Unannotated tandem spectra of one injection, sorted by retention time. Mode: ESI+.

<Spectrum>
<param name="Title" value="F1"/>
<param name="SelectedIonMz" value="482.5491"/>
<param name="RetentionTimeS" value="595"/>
<mzs>480.5456 480.5154 477.1547 468.2255 466.5258 465.5117 464.5210 428.2560 296.3314 286.3121 282.3159 258.2805 256.2626 255.2856 254.2832 231.2775 226.2532 185.9251</mzs>
<intensities>999 866 35 40 64 42 149 33 47 39 50 60 120 55 144 37 58 32</intensities>
</Spectrum>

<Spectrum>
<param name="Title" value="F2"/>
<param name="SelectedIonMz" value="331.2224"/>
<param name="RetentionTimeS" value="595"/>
<mzs>329.1978 316.2853 308.9131 303.1819 275.1777 275.1344 263.1175 215.1072 205.0800 195.0695 193.0815 191.0623 189.0811 188.9990 179.0983 170.0916 135.1149</mzs>
<intensities>999 468 468 437 531 500 437 702 640 421 453 531 546 625 718 453 500</intensities>
</Spectrum>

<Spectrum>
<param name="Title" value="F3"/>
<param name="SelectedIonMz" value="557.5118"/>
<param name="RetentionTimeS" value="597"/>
<mzs>555.4683 555.4246 555.3878 554.8687 541.1812 435.3830 428.3762 403.3116 371.3703 369.3708 358.3458 346.3275 320.3075 226.9494 205.0821 198.8482 195.0967 137.0905</mzs>
<intensities>999 587 217 198 180 198 258 180 198 191 198 191 232 254 206 206 191 180</intensities>
</Spectrum>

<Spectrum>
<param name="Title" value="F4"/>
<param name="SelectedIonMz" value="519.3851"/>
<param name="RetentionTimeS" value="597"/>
<mzs>519.3808 517.4517 517.3839 517.2845 516.4396 480.2211 459.4162 457.3784 455.2823 447.2934 431.2770 407.2377 396.2722 353.1278 295.1324 282.3356 251.0512 177.0844</mzs>
<intensities>619 918 992 428 619 347 652 340 374 360 462 999 333 374 489 360 347 340</intensities>
</Spectrum>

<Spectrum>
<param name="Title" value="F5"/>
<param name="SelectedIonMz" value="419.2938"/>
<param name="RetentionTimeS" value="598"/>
<mzs>417.2881 417.2580 401.2925 390.1546 361.2336 361.1998 313.1523 304.1588 281.0661 277.1756 249.1468 219.1449 217.0814 207.1308 197.0782 166.1221 135.1167 127.0343</mzs>
<intensities>409 999 598 348 363 356 386 446 386 371 409 530 393 356 416 325 356 424</intensities>
</Spectrum>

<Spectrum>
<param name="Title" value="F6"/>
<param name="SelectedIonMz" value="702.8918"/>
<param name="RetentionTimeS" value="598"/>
<mzs>700.5120 700.4717 699.6497 699.5703 699.5105 670.4185 487.3962 466.5295 430.9072 362.9238 333.2699 265.0993 238.7950 226.9500 196.1071 194.1221 158.9629 97.0652</mzs>
<intensities>266 134 120 152 173 132 160 300 160 193 116 165 102 999 120 112 154 106</intensities>
</Spectrum>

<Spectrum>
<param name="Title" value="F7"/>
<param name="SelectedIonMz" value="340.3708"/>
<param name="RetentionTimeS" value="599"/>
<mzs>322.1989 320.1764 289.2100 214.2111 205.1196 203.0241 200.1996 195.0971 187.1454 172.1691 130.1183 128.1091 116.1065 114.0957 100.0804 93.0688 90.0778 88.0735</mzs>
<intensities>912 789 719 824 719 754 806 841 754 824 912 754 999 772 929 719 841 772</intensities>
</Spectrum>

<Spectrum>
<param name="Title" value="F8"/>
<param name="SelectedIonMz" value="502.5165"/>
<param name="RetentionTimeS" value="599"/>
<mzs>500.5234 463.4266 458.3163 401.2252 384.1052 342.2253 315.2592 311.1694 306.2150 261.1450 252.8860 221.1151 184.8936 179.0608 158.9656 123.1156 123.0825 111.0758</mzs>
<intensities>999 312 318 299 274 280 286 280 318 286 312 286 318 274 299 274 325 293</intensities>
</Spectrum>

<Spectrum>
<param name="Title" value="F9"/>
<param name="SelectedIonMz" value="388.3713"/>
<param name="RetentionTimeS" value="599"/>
<mzs>303.2311 277.1829 273.1451 215.0895 210.1269 205.0797 198.1363 183.0620 182.0642 169.0468 162.0990 161.0592 133.9604 131.0872 125.0957 123.1178 123.0803 123.0428</mzs>
<intensities>961 810 886 904 772 923 829 772 999 792 904 829 772 961 961 848 792 848</intensities>
</Spectrum>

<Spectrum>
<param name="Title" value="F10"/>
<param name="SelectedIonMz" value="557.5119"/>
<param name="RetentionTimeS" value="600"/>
<mzs>555.4779 555.4557 555.3420 554.4705 554.3572 499.4422 498.2958 495.3610 473.2688 441.3777 255.1236 233.0695 226.9494 216.9187 193.0867 182.0884 158.9657 47.9058</mzs>
<intensities>615 454 440 426 419 342 391 412 356 363 419 335 999 384 468 426 363 356</intensities>
</Spectrum>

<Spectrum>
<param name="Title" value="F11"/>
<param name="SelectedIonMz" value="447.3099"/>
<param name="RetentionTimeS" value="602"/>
<mzs>445.3484 445.3252 445.2651 445.2420 385.3039 377.1122 363.1895 361.2524 333.2730 263.1270 263.0818 225.0661 205.1597 188.9852 179.0689 158.9637 155.8408 138.8583</mzs>
<intensities>945 999 838 763 763 537 591 698 516 559 570 570 505 570 548 741 612 526</intensities>
</Spectrum>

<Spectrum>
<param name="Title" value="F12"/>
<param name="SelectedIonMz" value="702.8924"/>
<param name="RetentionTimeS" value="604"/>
<mzs>701.0015 700.6075 699.5575 699.4982 603.3808 599.5782 534.3326 499.3735 480.5518 466.5378 407.4765 379.2367 375.2395 362.9227 305.2295 295.1466 226.9500 121.0637</mzs>
<intensities>201 238 194 180 114 133 121 117 121 189 114 117 156 546 128 215 999 126</intensities>
</Spectrum>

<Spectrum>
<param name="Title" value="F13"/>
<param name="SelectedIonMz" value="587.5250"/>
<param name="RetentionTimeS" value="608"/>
<mzs>585.8507 585.4830 585.3738 584.4754 527.4387 525.5014 417.3729 416.3958 376.3349 349.2158 333.1936 293.1734 277.1344 263.1622 225.1703 218.9303 135.1170 66.0408</mzs>
<intensities>148 999 151 237 178 169 218 163 172 224 145 243 151 243 157 160 169 184</intensities>
</Spectrum>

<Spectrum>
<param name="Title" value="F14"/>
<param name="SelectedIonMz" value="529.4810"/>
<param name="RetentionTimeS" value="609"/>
<mzs>527.8397 527.4409 527.3295 498.3116 469.3990 460.4112 445.2719 438.4503 362.2305 361.2710 319.2513 255.2924 255.0825 226.9525 193.0814 191.1750 158.9634 151.1475</mzs>
<intensities>162 999 189 108 124 140 110 100 100 154 104 100 102 99 138 100 169 136</intensities>
</Spectrum>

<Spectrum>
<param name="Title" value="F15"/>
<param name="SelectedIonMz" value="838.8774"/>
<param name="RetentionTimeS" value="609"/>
<mzs>702.8649 568.9026 566.8877 523.5441 498.8934 494.5676 481.5451 480.5573 469.5657 430.9114 362.9233 361.2670 359.2117 339.6971 226.9523 216.9208 191.1585 173.1473</mzs>
<intensities>624 292 696 281 353 668 447 420 281 999 441 458 315 326 320 276 292 348</intensities>
</Spectrum>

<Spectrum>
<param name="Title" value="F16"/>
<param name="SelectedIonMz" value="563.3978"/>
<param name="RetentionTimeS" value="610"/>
<mzs>561.5221 561.4774 561.4318 561.4053 561.3526 561.3168 560.4762 560.4282 560.3499 475.3889 334.2859 319.1802 303.2302 282.3169 239.1311 226.9497 158.9611 151.0382</mzs>
<intensities>116 148 165 381 247 118 140 144 118 122 110 100 112 193 114 999 740 104</intensities>
</Spectrum>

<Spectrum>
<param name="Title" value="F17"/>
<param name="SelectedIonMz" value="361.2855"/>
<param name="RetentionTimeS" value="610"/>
<mzs>361.2834 359.2441 359.2048 359.1687 345.1886 343.1946 305.2166 301.0817 273.1814 221.1212 218.2038 193.0814 158.9639 149.0950 134.0343 113.0585 108.0136 90.9793</mzs>
<intensities>999 328 312 320 320 360 360 328 551 480 431 328 655 280 392 328 312 519</intensities>
</Spectrum>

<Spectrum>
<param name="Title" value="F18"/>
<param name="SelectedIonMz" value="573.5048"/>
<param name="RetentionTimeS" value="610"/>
<mzs>571.7165 571.4655 571.3954 571.3055 571.0076 570.4812 518.4469 485.4443 371.1489 332.1641 322.1955 321.2209 301.8973 263.1690 243.9380 158.9665 150.9746 139.1094</mzs>
<intensities>388 999 192 223 192 304 211 223 184 200 184 207 200 207 192 430 184 196</intensities>
</Spectrum>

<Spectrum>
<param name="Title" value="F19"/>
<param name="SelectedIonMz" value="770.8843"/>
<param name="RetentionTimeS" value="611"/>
<mzs>767.6286 495.5625 494.5605 482.5171 468.5652 445.2863 430.9168 394.1561 362.9253 346.2912 322.2846 286.0740 226.9505 226.8730 216.9177 184.0705 117.0979 87.0362</mzs>
<intensities>238 647 561 571 243 447 642 247 852 247 295 243 999 271 319 309 262 247</intensities>
</Spectrum>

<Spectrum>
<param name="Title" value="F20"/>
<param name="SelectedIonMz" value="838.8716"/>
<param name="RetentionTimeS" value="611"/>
<mzs>701.4154 519.0267 498.9059 497.2543 495.5689 494.5658 442.6736 430.9124 407.2396 373.9838 362.9303 361.2739 301.1574 294.9421 294.2071 226.9524 215.0281 158.9697</mzs>
<intensities>173 146 161 161 364 459 146 999 191 143 799 225 155 182 152 765 173 210</intensities>
</Spectrum>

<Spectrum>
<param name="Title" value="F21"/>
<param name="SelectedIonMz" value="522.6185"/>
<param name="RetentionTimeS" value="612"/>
<mzs>520.5732 520.3600 520.3098 519.5687 504.5572 492.3571 480.5109 465.3561 461.3228 293.1732 255.7755 249.0246 177.1723 137.1255 125.1289 124.1201 117.0913 113.0604</mzs>
<intensities>511 556 410 544 382 292 999 286 286 286 331 286 286 398 449 275 466 309</intensities>
</Spectrum>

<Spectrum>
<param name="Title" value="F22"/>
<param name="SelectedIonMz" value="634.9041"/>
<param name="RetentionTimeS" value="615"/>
<mzs>634.9079 632.5547 631.5330 631.4800 601.5880 533.3394 530.4796 502.4606 494.5646 434.1553 362.9277 227.9517 226.9492 202.0949 163.9618 158.9594 137.0557 119.0856</mzs>
<intensities>77 91 108 78 77 87 82 109 78 80 128 124 999 77 78 345 75 82</intensities>
</Spectrum>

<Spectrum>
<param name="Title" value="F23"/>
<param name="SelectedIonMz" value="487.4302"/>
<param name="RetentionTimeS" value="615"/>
<mzs>485.3984 485.3534 485.3146 485.2452 484.5235 472.4394 471.3914 459.5484 455.7674 454.2984 434.3710 419.1338 345.1735 308.3357 196.1772 193.1033 191.1033 109.1002</mzs>
<intensities>999 918 858 807 716 847 636 575 494 474 626 474 454 484 464 454 575 464</intensities>
</Spectrum>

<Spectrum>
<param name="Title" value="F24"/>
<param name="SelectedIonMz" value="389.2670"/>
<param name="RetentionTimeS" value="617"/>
<mzs>387.2897 387.2320 371.2029 358.2040 341.1865 333.1859 327.1701 321.1677 317.1568 296.2629 277.1303 266.1221 253.1505 237.1195 199.9928 195.0946 152.1509 123.0783</mzs>
<intensities>344 999 386 344 378 395 428 453 369 395 453 352 378 462 352 655 336 386</intensities>
</Spectrum>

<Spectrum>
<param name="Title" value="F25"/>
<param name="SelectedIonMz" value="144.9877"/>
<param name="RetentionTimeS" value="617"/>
<mzs>133.9535 132.9662 132.1193 132.0771 131.9601 123.9663 121.9633 105.9543 103.9556 103.8471 91.0533 91.0020 71.9938</mzs>
<intensities>341 406 211 284 942 300 560 366 999 349 252 252 276</intensities>
</Spectrum>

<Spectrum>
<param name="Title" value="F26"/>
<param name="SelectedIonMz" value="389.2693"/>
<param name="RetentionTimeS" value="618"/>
<mzs>387.2331 387.1737 374.3035 361.1780 344.2092 319.1662 280.1566 279.1181 255.0124 251.1243 239.8486 193.0811 178.9863 178.9437 169.0417 151.0748 137.1327 123.1134</mzs>
<intensities>999 293 285 300 371 335 314 321 293 542 321 321 514 285 285 350 307 271</intensities>
</Spectrum>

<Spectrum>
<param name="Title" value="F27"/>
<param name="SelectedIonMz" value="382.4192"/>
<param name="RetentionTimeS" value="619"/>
<mzs>317.2448 315.2098 235.0334 212.1020 195.1025 191.1720 186.1936 184.8841 172.1768 167.0652 165.0569 159.1501 158.1518 149.1361 123.1133 116.1071 108.0570 96.0894</mzs>
<intensities>132 159 159 142 136 142 155 169 185 136 162 132 999 142 139 149 146 169</intensities>
</Spectrum>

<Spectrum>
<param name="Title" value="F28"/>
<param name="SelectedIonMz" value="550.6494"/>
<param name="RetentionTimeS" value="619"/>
<mzs>548.5810 548.4257 548.3607 547.3315 494.5644 382.4061 285.2935 267.3015 265.1354 254.2863 252.1186 245.0674 218.9231 153.1219 148.9368 125.1357 123.0402 112.1186</mzs>
<intensities>643 457 464 581 999 434 379 449 457 627 410 379 441 379 379 464 379 379</intensities>
</Spectrum>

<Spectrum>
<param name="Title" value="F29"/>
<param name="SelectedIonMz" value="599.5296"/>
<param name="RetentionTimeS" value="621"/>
<mzs>597.5194 597.4613 597.3644 596.4890 588.3340 541.4578 529.4399 525.4211 489.3497 389.2553 387.3217 345.2508 263.1168 230.9364 226.9494 155.9970 139.0809 106.0921</mzs>
<intensities>846 999 603 477 504 621 792 450 585 657 549 459 432 432 738 558 540 423</intensities>
</Spectrum>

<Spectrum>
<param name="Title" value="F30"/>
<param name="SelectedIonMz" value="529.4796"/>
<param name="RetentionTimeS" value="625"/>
<mzs>527.4426 527.3337 518.7645 473.4004 472.2006 469.3978 455.3518 372.3657 308.1265 303.2235 303.1611 287.3045 281.1706 260.0208 226.9813 191.0238 123.0385 94.0287</mzs>
<intensities>999 572 419 371 387 508 403 387 371 411 387 379 387 403 387 564 363 371</intensities>
</Spectrum>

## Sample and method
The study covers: Acropora, Porites
Instrument: maXis
Extract: 70% methanol
Material: coral or algae tissue disc
Setting: Starbuck island
Method: maXis qTOF positive mode
Transect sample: C
Study: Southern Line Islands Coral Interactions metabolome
